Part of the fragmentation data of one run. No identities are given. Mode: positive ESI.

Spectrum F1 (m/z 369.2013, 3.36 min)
70.0663 (87), 84.0825 (89), 86.0975 (120), 110.0715 (510), 111.0737 (46), 120.0802 (182), 129.1008 (50), 136.0641 (85), 140.0703 (45), 146.0581 (56), 187.0071 (84), 197.1285 (65), 203.1033 (74), 205.0162 (442), 215.0604 (62), 223.0280 (836), 223.1562 (56), 224.0315 (84), 241.0386 (999), 242.0456 (74), 251.1493 (73), 257.1041 (99), 259.0497 (109), 263.1388 (60), 290.1591 (68), 308.1720 (49), 318.1538 (61), 363.1797 (62)

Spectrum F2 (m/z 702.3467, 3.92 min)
70.0672 (58), 86.0976 (103), 101.0732 (45), 120.0789 (109), 129.1025 (83), 136.0752 (210), 147.1122 (84), 159.0903 (63), 180.0985 (50), 187.1090 (61), 192.1027 (65), 193.0987 (53), 215.1391 (47), 216.0992 (77), 229.1533 (53), 237.1237 (999), 238.1266 (142), 244.1336 (53), 244.1656 (444), 249.1196 (45), 251.1026 (51), 265.1184 (121), 357.2482 (58), 380.1449 (85), 461.1694 (51), 464.2042 (48), 535.2119 (42), 578.2064 (47)

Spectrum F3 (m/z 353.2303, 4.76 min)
119.0862 (49), 120.0788 (55), 131.0879 (53), 133.1010 (58), 159.1144 (49), 185.1291 (51), 223.1354 (74), 259.1216 (61), 295.1177 (52), 351.2188 (115), 351.2664 (70), 353.2309 (999)

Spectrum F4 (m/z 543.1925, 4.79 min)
159.1160 (217), 173.0956 (168), 173.1292 (182), 184.0739 (523), 277.1707 (199), 427.2136 (359), 429.1646 (173), 443.1759 (168), 445.2278 (999), 446.2334 (339), 450.1948 (179), 463.2372 (213), 499.3200 (219), 525.1888 (301), 525.3126 (177), 540.2867 (204), 541.2096 (186), 541.2479 (208), 541.3090 (560), 541.3823 (175), 543.1972 (724)

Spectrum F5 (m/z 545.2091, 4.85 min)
184.0757 (117), 227.1805 (61), 245.1536 (60), 273.1868 (67), 355.2646 (706), 356.2631 (133), 393.2077 (131), 409.1795 (178), 410.1829 (83), 411.2228 (424), 412.2278 (130), 427.1889 (136), 429.2309 (447), 430.2397 (96), 445.2249 (82), 447.2408 (532), 448.2454 (163), 465.2501 (237), 466.2522 (80), 491.1751 (117), 492.1819 (58), 509.1940 (196), 510.1969 (62), 527.1985 (999), 528.2007 (312), 529.2002 (67), 543.3279 (461), 545.2068 (362)

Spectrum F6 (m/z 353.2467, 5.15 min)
119.0852 (205), 143.0855 (828), 145.1017 (846), 157.1013 (698), 159.1155 (268), 169.1009 (303), 170.1059 (191), 171.1150 (448), 183.1179 (517), 185.1325 (664), 196.1250 (257), 197.1311 (343), 199.1470 (400), 209.1312 (576), 210.1384 (290), 211.1462 (201), 225.1649 (571), 227.1432 (365), 235.1475 (999), 245.1539 (744), 249.1620 (270), 253.1579 (498), 271.1688 (619), 285.1883 (291), 297.1852 (526), 317.2274 (351), 335.2365 (359), 353.2436 (568)

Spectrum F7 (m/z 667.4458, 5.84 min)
335.1893 (62), 353.2004 (999), 354.2038 (207), 371.2108 (993), 372.2147 (206)

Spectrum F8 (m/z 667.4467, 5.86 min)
335.1900 (54), 353.1999 (999), 354.2033 (202), 371.2104 (998), 372.2142 (208)

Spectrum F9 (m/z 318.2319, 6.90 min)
81.0704 (999), 83.0877 (428), 93.0690 (830), 95.0870 (800), 105.0681 (591), 107.0846 (621), 109.1006 (825), 119.0834 (542), 121.1001 (567), 123.0784 (467), 133.1013 (661), 135.1197 (691), 137.0956 (467), 137.1321 (507), 147.1160 (895), 155.0372 (398), 161.1337 (984), 163.1480 (666), 165.0060 (651), 175.1488 (527), 177.1649 (482), 185.0493 (383), 203.1064 (447), 245.1038 (805)

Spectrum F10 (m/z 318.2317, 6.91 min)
81.0703 (635), 83.0876 (431), 91.0562 (450), 95.0866 (999), 105.0706 (313), 107.0860 (427), 109.1014 (827), 119.0849 (819), 121.0998 (310), 123.0806 (333), 123.1149 (572), 128.9807 (423), 133.1023 (415), 135.1185 (317), 146.9948 (317), 147.1191 (521), 161.1346 (920), 173.1341 (388), 189.1607 (380), 203.0651 (310), 217.0727 (486), 225.1591 (388), 257.1099 (333), 271.1249 (392)

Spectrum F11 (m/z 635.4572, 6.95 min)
337.2053 (545), 338.2081 (108), 355.2156 (999), 356.2195 (191), 635.4565 (44)

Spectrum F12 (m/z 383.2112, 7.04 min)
113.0006 (183), 121.0993 (51), 169.0257 (183), 259.1205 (64), 261.0995 (149), 319.1390 (64), 319.1935 (202), 337.2049 (999), 338.2103 (193), 355.2143 (869), 356.2217 (115), 361.2336 (60), 373.2271 (60)

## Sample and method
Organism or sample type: Mus musculus
Mass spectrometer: maXis
Study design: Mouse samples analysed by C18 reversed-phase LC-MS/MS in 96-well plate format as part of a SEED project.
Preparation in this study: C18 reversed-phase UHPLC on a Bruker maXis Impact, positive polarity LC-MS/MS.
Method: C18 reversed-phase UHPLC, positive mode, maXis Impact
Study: SEED - select analysis files
Tags: SEED
